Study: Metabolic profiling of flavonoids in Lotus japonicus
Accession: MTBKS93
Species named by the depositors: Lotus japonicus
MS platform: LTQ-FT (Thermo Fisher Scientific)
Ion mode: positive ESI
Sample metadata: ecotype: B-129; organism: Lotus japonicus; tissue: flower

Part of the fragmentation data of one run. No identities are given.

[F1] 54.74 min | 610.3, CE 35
195.2 [133], 236.3 [76], 365.4 [111], 368.4 [98], 397.4 [999], 398.3 [251], 436.3 [122], 448.3 [965], 449.3 [202], 577.3 [215]

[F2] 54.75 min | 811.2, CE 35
438.0 [65], 666.1 [115], 679.8 [244], 680.5 [235], 722.4 [73], 736.6 [999], 737.6 [195], 788.2 [182], 793.5 [64], 801.8 [63]

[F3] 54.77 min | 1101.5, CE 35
485.3 [82], 647.2 [155], 648.4 [92], 665.3 [999], 666.4 [286], 892.4 [181], 1043.4 [336], 1044.4 [128], 1083.6 [186], 1084.5 [128]

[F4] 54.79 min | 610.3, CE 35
195.1 [149], 365.2 [90], 368.2 [91], 397.3 [999], 398.3 [278], 436.1 [144], 448.3 [873], 449.3 [191], 577.2 [234], 578.2 [68]

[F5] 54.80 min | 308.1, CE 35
175.0 [121], 202.1 [341], 208.2 [85], 209.2 [114], 244.0 [996], 245.1 [260], 266.0 [599], 267.0 [49], 280.0 [999], 281.1 [111]

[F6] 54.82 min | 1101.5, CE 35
485.3 [114], 486.2 [91], 607.3 [111], 647.3 [215], 665.3 [999], 666.3 [237], 892.3 [122], 1043.4 [376], 1083.5 [229], 1084.7 [87]

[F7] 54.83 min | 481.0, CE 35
438.3 [23], 439.2 [154], 440.0 [999], 441.1 [156], 456.2 [15], 457.0 [53], 457.7 [137], 458.9 [14]

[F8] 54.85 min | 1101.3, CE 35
339.2 [76], 485.4 [91], 647.3 [179], 665.3 [999], 666.4 [120], 892.5 [80], 1043.5 [265], 1044.6 [103], 1083.6 [230], 1084.6 [89]

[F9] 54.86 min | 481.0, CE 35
438.3 [28], 439.3 [188], 440.1 [999], 441.0 [168], 456.8 [47], 457.6 [146], 458.7 [22]

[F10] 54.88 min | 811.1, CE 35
666.2 [160], 679.9 [384], 680.7 [447], 722.5 [114], 723.2 [107], 736.5 [999], 737.1 [863], 788.1 [255], 789.1 [63], 793.6 [104]

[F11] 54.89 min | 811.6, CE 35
666.0 [68], 680.1 [440], 680.9 [80], 722.6 [110], 736.6 [999], 737.5 [216], 788.1 [167], 793.0 [66], 793.9 [85], 801.8 [121]

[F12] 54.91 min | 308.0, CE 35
175.0 [114], 202.0 [342], 208.1 [85], 209.1 [103], 244.0 [953], 245.0 [257], 266.0 [605], 266.9 [75], 280.0 [999], 281.0 [98]

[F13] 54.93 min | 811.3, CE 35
437.9 [80], 666.1 [121], 680.0 [445], 681.1 [125], 722.5 [98], 736.6 [999], 737.5 [248], 788.0 [197], 793.4 [95], 801.8 [94]

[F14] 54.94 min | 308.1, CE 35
175.0 [103], 202.0 [333], 208.2 [89], 209.1 [113], 244.1 [956], 245.1 [247], 265.9 [649], 266.9 [70], 280.0 [999], 281.0 [108]

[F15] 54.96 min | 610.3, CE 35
195.1 [134], 365.3 [118], 368.2 [125], 397.2 [999], 398.3 [257], 436.1 [140], 448.3 [976], 449.2 [257], 577.3 [238], 578.2 [91]

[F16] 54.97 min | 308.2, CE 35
175.0 [91], 202.0 [334], 208.1 [81], 209.1 [123], 244.1 [936], 245.1 [283], 265.9 [621], 266.9 [98], 280.1 [999], 281.1 [119]

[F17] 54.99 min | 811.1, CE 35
438.1 [79], 665.9 [117], 680.1 [372], 681.0 [105], 722.6 [105], 736.6 [999], 737.5 [110], 788.1 [219], 788.9 [54], 793.3 [56]

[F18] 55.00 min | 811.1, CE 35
666.0 [56], 666.8 [67], 680.1 [271], 680.8 [236], 722.8 [104], 728.2 [39], 736.1 [33], 736.8 [999], 788.2 [142], 793.6 [58]

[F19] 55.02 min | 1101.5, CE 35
485.3 [91], 486.3 [111], 607.3 [119], 647.3 [221], 665.3 [999], 666.3 [290], 892.4 [129], 1043.5 [371], 1083.6 [234], 1084.7 [82]

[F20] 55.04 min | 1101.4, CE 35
485.3 [129], 486.2 [84], 607.4 [90], 647.3 [204], 665.3 [999], 666.2 [95], 892.4 [129], 1043.4 [363], 1083.5 [239], 1084.5 [77]

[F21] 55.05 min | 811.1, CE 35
438.0 [48], 666.1 [96], 680.1 [448], 681.1 [85], 722.3 [56], 723.1 [64], 736.6 [999], 737.5 [205], 788.1 [155], 793.2 [68]

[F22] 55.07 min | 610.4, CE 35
195.3 [132], 365.4 [108], 368.4 [92], 397.4 [986], 398.4 [207], 436.3 [115], 448.4 [999], 449.2 [194], 577.3 [205], 578.3 [70]

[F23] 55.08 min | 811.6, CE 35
666.1 [122], 680.0 [453], 681.0 [92], 722.2 [88], 723.1 [99], 736.4 [669], 737.0 [999], 788.1 [143], 793.5 [80], 801.7 [157]

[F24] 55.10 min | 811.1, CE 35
665.9 [70], 680.1 [436], 681.1 [96], 722.6 [109], 736.6 [999], 737.4 [152], 788.1 [162], 789.0 [55], 793.1 [60], 794.0 [55]

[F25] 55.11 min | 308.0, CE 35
175.0 [102], 202.0 [328], 208.1 [79], 209.1 [125], 244.0 [944], 245.1 [205], 265.9 [664], 267.0 [95], 280.0 [999], 281.0 [137]

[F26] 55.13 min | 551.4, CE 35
210.2 [95], 211.1 [60], 324.2 [999], 325.2 [135], 390.0 [41], 438.3 [168], 494.8 [155], 495.5 [121], 500.0 [52], 542.3 [80]

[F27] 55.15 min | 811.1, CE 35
666.1 [165], 680.0 [786], 681.0 [169], 722.6 [171], 736.4 [974], 737.0 [999], 738.0 [106], 788.1 [309], 789.0 [85], 793.5 [177]

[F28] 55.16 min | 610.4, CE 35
195.1 [143], 365.3 [96], 368.3 [124], 397.3 [999], 398.3 [234], 436.2 [132], 448.2 [938], 449.3 [240], 577.3 [204], 578.3 [112]

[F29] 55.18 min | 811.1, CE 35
666.1 [178], 680.2 [730], 681.0 [121], 722.7 [188], 736.4 [923], 737.1 [999], 787.8 [152], 788.6 [185], 793.2 [106], 801.7 [82]

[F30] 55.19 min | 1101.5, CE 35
485.3 [119], 486.3 [96], 607.3 [93], 647.3 [203], 665.3 [999], 666.4 [158], 892.4 [145], 1043.4 [384], 1083.5 [220], 1084.7 [95]

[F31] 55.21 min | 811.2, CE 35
438.0 [82], 679.8 [230], 680.4 [188], 681.1 [89], 723.1 [72], 736.6 [999], 737.4 [148], 738.2 [79], 788.2 [163], 801.8 [75]

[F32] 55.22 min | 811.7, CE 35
438.0 [69], 666.0 [69], 679.8 [229], 680.5 [245], 722.6 [85], 736.6 [999], 737.5 [252], 788.1 [193], 793.2 [73], 802.3 [103]

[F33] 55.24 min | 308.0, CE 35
175.0 [87], 202.1 [362], 208.1 [96], 209.2 [125], 244.0 [905], 245.0 [260], 265.9 [655], 267.0 [80], 280.0 [999], 281.1 [121]

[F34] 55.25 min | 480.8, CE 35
438.0 [690], 439.2 [175], 440.0 [999], 441.0 [137], 454.7 [18], 455.6 [92], 457.4 [182], 458.7 [23]

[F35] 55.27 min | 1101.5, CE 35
485.3 [129], 486.2 [103], 607.3 [99], 647.3 [200], 665.3 [999], 666.4 [168], 892.4 [143], 1043.4 [356], 1083.6 [225], 1084.6 [84]

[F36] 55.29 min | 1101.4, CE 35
485.3 [124], 486.2 [103], 647.4 [151], 665.3 [999], 666.4 [332], 892.4 [100], 1043.4 [380], 1044.4 [90], 1083.5 [216], 1084.6 [103]

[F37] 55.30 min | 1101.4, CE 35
485.3 [117], 486.3 [82], 607.2 [89], 647.3 [206], 665.3 [999], 666.3 [134], 892.4 [133], 1043.3 [371], 1083.6 [223], 1084.7 [88]

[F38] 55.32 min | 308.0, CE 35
175.0 [130], 202.0 [307], 208.1 [90], 209.1 [120], 244.0 [999], 245.1 [231], 265.9 [670], 267.0 [87], 280.0 [969], 281.1 [115]

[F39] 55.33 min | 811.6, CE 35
666.1 [97], 679.8 [205], 680.5 [227], 722.4 [58], 723.0 [64], 736.6 [999], 737.5 [203], 788.1 [154], 793.2 [65], 801.9 [78]

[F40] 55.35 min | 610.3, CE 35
195.1 [151], 365.3 [126], 368.2 [109], 397.3 [999], 398.3 [284], 436.1 [135], 448.2 [976], 449.2 [224], 577.3 [213], 578.3 [87]

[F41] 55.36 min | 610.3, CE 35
195.1 [126], 236.2 [81], 365.3 [115], 368.3 [139], 397.2 [999], 398.2 [266], 436.1 [135], 448.2 [896], 449.4 [244], 577.3 [189]

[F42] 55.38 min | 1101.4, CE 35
485.3 [134], 486.3 [86], 607.3 [91], 647.3 [209], 665.3 [999], 666.3 [87], 892.4 [123], 1043.4 [380], 1083.5 [234], 1084.6 [64]

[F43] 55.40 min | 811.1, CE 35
438.0 [74], 666.0 [134], 680.1 [726], 681.1 [177], 722.5 [122], 736.4 [784], 737.1 [999], 788.2 [214], 793.6 [83], 801.4 [57]

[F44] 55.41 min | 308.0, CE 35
175.0 [109], 202.1 [399], 208.1 [82], 209.1 [118], 244.1 [938], 245.0 [288], 265.9 [716], 267.0 [108], 280.0 [999], 281.1 [140]

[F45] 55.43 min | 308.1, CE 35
175.0 [135], 202.1 [309], 208.1 [83], 209.1 [117], 244.0 [999], 245.0 [252], 265.9 [703], 266.9 [104], 280.0 [966], 281.1 [157]

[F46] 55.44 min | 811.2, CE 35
438.0 [74], 666.1 [97], 680.0 [386], 681.0 [90], 722.4 [74], 736.6 [999], 737.5 [182], 788.1 [162], 793.7 [67], 801.7 [64]

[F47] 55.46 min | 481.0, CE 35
438.1 [62], 439.2 [175], 440.0 [999], 441.0 [156], 455.4 [14], 456.2 [15], 456.9 [30], 457.6 [137], 458.6 [27]

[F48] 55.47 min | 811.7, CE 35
438.1 [73], 680.1 [344], 681.1 [163], 722.7 [87], 736.6 [999], 737.4 [227], 788.1 [110], 792.9 [73], 793.8 [105], 802.0 [163]

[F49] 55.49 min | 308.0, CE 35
175.0 [83], 202.0 [317], 208.0 [85], 209.0 [119], 244.0 [993], 245.0 [377], 265.9 [663], 267.0 [58], 280.1 [999], 281.1 [114]

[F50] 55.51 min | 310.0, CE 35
202.1 [231], 204.1 [237], 244.1 [618], 245.1 [246], 246.0 [699], 247.1 [175], 268.0 [660], 280.1 [281], 281.3 [169], 282.1 [999]

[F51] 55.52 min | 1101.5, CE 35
485.3 [127], 486.3 [93], 607.3 [87], 647.3 [203], 665.3 [999], 666.3 [106], 892.4 [108], 1043.4 [345], 1083.5 [238], 1084.6 [72]

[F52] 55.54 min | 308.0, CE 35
175.1 [94], 202.1 [418], 208.2 [70], 209.2 [127], 244.0 [993], 245.0 [242], 265.9 [617], 267.0 [89], 280.1 [999], 281.1 [120]

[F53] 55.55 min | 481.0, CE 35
438.2 [573], 439.4 [183], 440.1 [999], 441.0 [98], 454.8 [15], 455.6 [81], 456.7 [29], 457.5 [125], 458.7 [11]

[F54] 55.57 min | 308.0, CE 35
174.9 [137], 202.0 [344], 208.0 [97], 209.1 [93], 244.0 [999], 245.2 [288], 265.9 [678], 266.9 [110], 280.0 [984], 281.0 [135]

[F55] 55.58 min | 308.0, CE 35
175.0 [125], 202.0 [409], 208.1 [88], 209.1 [150], 244.1 [999], 245.1 [277], 265.9 [721], 266.9 [65], 280.0 [941], 281.0 [136]

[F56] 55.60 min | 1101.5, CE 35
485.3 [87], 486.2 [84], 647.3 [158], 665.2 [999], 666.3 [390], 892.3 [108], 1043.5 [322], 1044.5 [100], 1083.6 [318], 1084.7 [130]

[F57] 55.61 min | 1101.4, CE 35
485.3 [127], 486.3 [101], 607.3 [101], 647.3 [215], 665.2 [999], 666.3 [102], 892.4 [130], 1043.4 [371], 1083.5 [234], 1084.7 [73]

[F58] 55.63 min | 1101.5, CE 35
485.3 [108], 486.2 [101], 607.3 [100], 647.4 [180], 665.3 [999], 666.4 [275], 892.5 [130], 1043.4 [427], 1044.5 [114], 1083.6 [213]

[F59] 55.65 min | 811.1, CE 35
438.0 [60], 666.0 [98], 680.1 [427], 681.0 [128], 722.6 [101], 736.6 [999], 737.5 [180], 787.8 [109], 788.5 [107], 793.1 [56]

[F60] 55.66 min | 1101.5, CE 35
486.2 [103], 607.4 [91], 647.2 [127], 665.3 [999], 666.2 [300], 892.4 [128], 1043.5 [421], 1044.5 [85], 1083.5 [223], 1084.5 [107]

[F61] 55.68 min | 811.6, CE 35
438.0 [76], 666.0 [74], 680.1 [408], 680.9 [75], 722.6 [100], 736.6 [999], 737.5 [234], 788.0 [160], 789.2 [73], 801.8 [114]

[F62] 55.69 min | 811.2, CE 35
438.0 [92], 666.0 [111], 679.8 [290], 680.6 [318], 722.4 [70], 736.6 [999], 737.5 [190], 788.0 [169], 789.1 [72], 793.2 [64]

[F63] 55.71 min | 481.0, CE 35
438.0 [390], 439.3 [220], 440.0 [999], 441.0 [154], 454.8 [17], 455.7 [59], 456.9 [74], 457.6 [137], 458.8 [19]

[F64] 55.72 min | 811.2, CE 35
438.0 [53], 666.1 [97], 679.8 [270], 680.5 [268], 722.4 [64], 723.0 [65], 736.6 [999], 737.5 [196], 788.0 [181], 793.7 [62]

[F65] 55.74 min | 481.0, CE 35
438.1 [668], 439.3 [202], 440.1 [999], 441.0 [87], 454.7 [13], 455.6 [90], 456.9 [55], 457.7 [115], 458.6 [11]

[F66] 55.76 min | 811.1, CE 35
438.0 [67], 666.1 [84], 679.8 [234], 680.6 [279], 722.6 [112], 736.6 [999], 737.5 [190], 788.2 [141], 793.6 [71], 801.7 [61]

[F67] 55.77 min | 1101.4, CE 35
485.3 [115], 486.3 [85], 607.3 [90], 647.3 [205], 665.2 [999], 666.2 [139], 892.4 [123], 1043.4 [362], 1083.5 [219], 1084.5 [99]

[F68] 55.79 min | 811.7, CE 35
438.0 [130], 666.1 [154], 680.1 [691], 681.2 [175], 723.2 [116], 736.4 [999], 737.0 [941], 788.1 [244], 793.2 [105], 801.8 [175]

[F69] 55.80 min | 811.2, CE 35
438.0 [78], 665.8 [61], 666.6 [61], 680.1 [408], 681.0 [112], 722.6 [81], 736.6 [999], 737.5 [162], 787.9 [93], 788.6 [116]

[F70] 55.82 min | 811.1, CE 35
438.1 [107], 666.1 [177], 680.1 [777], 680.9 [118], 722.6 [200], 736.3 [960], 737.1 [999], 787.8 [164], 788.6 [192], 793.3 [116]

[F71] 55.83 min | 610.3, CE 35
195.1 [132], 236.2 [77], 365.3 [123], 368.3 [108], 397.3 [999], 398.3 [256], 436.1 [126], 448.3 [927], 449.2 [219], 577.2 [209]

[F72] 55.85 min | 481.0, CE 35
438.2 [21], 439.1 [119], 440.0 [999], 441.0 [164], 456.2 [15], 457.4 [164], 458.8 [16]

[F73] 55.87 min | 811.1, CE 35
438.0 [79], 666.1 [172], 680.1 [705], 681.0 [118], 722.7 [173], 727.8 [72], 736.4 [944], 737.1 [999], 788.2 [288], 793.2 [123]

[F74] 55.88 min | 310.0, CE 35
202.0 [106], 204.0 [218], 209.2 [108], 244.0 [288], 245.0 [190], 246.0 [633], 247.1 [142], 267.9 [667], 281.2 [148], 282.0 [999]

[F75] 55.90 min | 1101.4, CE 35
485.3 [109], 486.2 [78], 607.2 [92], 647.3 [211], 665.3 [999], 666.3 [143], 892.3 [134], 1043.4 [360], 1083.5 [238], 1084.6 [79]

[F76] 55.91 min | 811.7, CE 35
438.0 [119], 680.1 [620], 681.1 [130], 722.6 [156], 736.3 [910], 737.1 [999], 738.0 [125], 787.8 [128], 788.5 [212], 802.0 [193]

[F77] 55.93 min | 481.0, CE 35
438.2 [24], 439.2 [185], 440.0 [999], 441.0 [166], 455.6 [12], 456.6 [38], 457.5 [173], 458.7 [20]

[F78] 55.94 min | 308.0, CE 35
174.9 [91], 202.0 [288], 208.1 [73], 209.2 [106], 244.0 [867], 245.1 [253], 265.9 [611], 266.9 [96], 280.0 [999], 281.0 [101]

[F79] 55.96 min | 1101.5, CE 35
485.4 [135], 486.3 [101], 607.4 [98], 647.4 [216], 665.3 [999], 666.3 [101], 892.3 [149], 1043.4 [353], 1083.5 [228], 1084.7 [65]

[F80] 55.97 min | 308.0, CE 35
174.9 [131], 201.9 [346], 208.0 [73], 209.1 [83], 244.0 [909], 245.1 [205], 265.9 [715], 267.0 [104], 280.0 [999], 281.0 [101]

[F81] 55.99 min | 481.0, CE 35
438.1 [181], 439.2 [170], 440.0 [999], 441.1 [147], 455.6 [31], 456.7 [26], 457.6 [142], 458.6 [19]

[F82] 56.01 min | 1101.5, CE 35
485.3 [154], 607.3 [154], 647.3 [223], 665.3 [999], 666.4 [225], 892.5 [116], 1043.3 [289], 1044.3 [100], 1083.6 [279], 1084.7 [139]

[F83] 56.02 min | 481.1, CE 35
438.1 [287], 439.3 [222], 440.1 [999], 441.0 [172], 455.6 [45], 456.6 [24], 457.5 [166], 458.7 [15]

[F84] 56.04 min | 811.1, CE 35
666.1 [156], 680.2 [691], 681.2 [123], 722.8 [170], 727.8 [55], 736.5 [999], 737.2 [771], 787.9 [147], 788.6 [154], 793.2 [101]

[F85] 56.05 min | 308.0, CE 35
175.1 [107], 202.0 [336], 208.1 [81], 209.1 [118], 244.1 [953], 245.1 [248], 265.9 [630], 266.9 [109], 280.0 [999], 281.1 [108]

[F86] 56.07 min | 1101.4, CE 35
485.5 [106], 607.4 [105], 647.3 [145], 665.3 [999], 666.2 [234], 892.4 [180], 1043.3 [316], 1044.4 [87], 1083.5 [149], 1084.6 [102]

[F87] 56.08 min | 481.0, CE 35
438.1 [522], 439.2 [170], 440.0 [999], 441.0 [148], 454.8 [11], 455.6 [78], 456.8 [43], 457.6 [145], 458.7 [17]

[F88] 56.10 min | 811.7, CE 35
438.1 [65], 665.9 [81], 680.0 [411], 680.9 [90], 722.6 [184], 736.6 [999], 737.4 [266], 788.1 [156], 793.5 [112], 801.9 [130]

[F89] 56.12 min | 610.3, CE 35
195.1 [111], 365.3 [91], 368.3 [145], 397.2 [999], 398.2 [230], 436.1 [120], 448.3 [924], 449.3 [247], 577.3 [241], 578.3 [85]

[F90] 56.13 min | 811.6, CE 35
666.0 [118], 680.1 [757], 681.1 [156], 722.7 [131], 736.4 [999], 737.0 [811], 738.0 [123], 787.9 [148], 788.6 [188], 801.8 [163]

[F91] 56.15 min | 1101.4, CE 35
485.5 [115], 486.3 [141], 647.4 [235], 665.3 [999], 666.4 [267], 892.3 [154], 1043.3 [525], 1044.4 [188], 1083.6 [305], 1084.6 [139]

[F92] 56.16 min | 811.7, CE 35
438.1 [100], 666.1 [147], 680.2 [613], 681.2 [117], 722.7 [146], 736.4 [999], 737.1 [720], 788.2 [248], 793.6 [99], 801.8 [127]

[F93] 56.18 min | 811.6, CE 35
438.1 [131], 680.1 [670], 681.1 [141], 722.6 [151], 736.3 [806], 737.0 [999], 738.0 [100], 787.9 [164], 788.6 [183], 801.7 [214]

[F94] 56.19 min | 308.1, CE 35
174.9 [118], 202.0 [328], 208.1 [85], 209.1 [109], 244.1 [897], 245.1 [260], 265.9 [672], 266.9 [92], 280.0 [999], 281.0 [121]

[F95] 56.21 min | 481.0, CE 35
438.0 [24], 439.0 [134], 439.9 [999], 441.0 [166], 456.9 [45], 457.6 [136], 458.6 [15]

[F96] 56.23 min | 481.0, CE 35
438.1 [389], 439.1 [127], 440.0 [999], 441.0 [158], 455.5 [64], 456.8 [40], 457.6 [131], 458.6 [23]

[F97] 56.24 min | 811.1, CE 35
666.1 [141], 679.8 [288], 680.5 [353], 722.5 [169], 736.4 [999], 737.1 [707], 738.0 [100], 788.1 [317], 793.1 [101], 801.6 [102]

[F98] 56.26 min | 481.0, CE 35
438.0 [383], 439.2 [172], 440.0 [999], 441.0 [158], 455.5 [58], 456.8 [42], 457.6 [148], 458.6 [20]

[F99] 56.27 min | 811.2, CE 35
438.0 [60], 666.1 [79], 679.8 [260], 680.5 [265], 722.6 [99], 736.6 [999], 737.5 [258], 788.0 [111], 788.7 [57], 793.1 [60]

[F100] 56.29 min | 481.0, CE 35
438.1 [18], 439.2 [191], 440.0 [999], 441.0 [147], 456.7 [36], 457.6 [149], 458.6 [28]
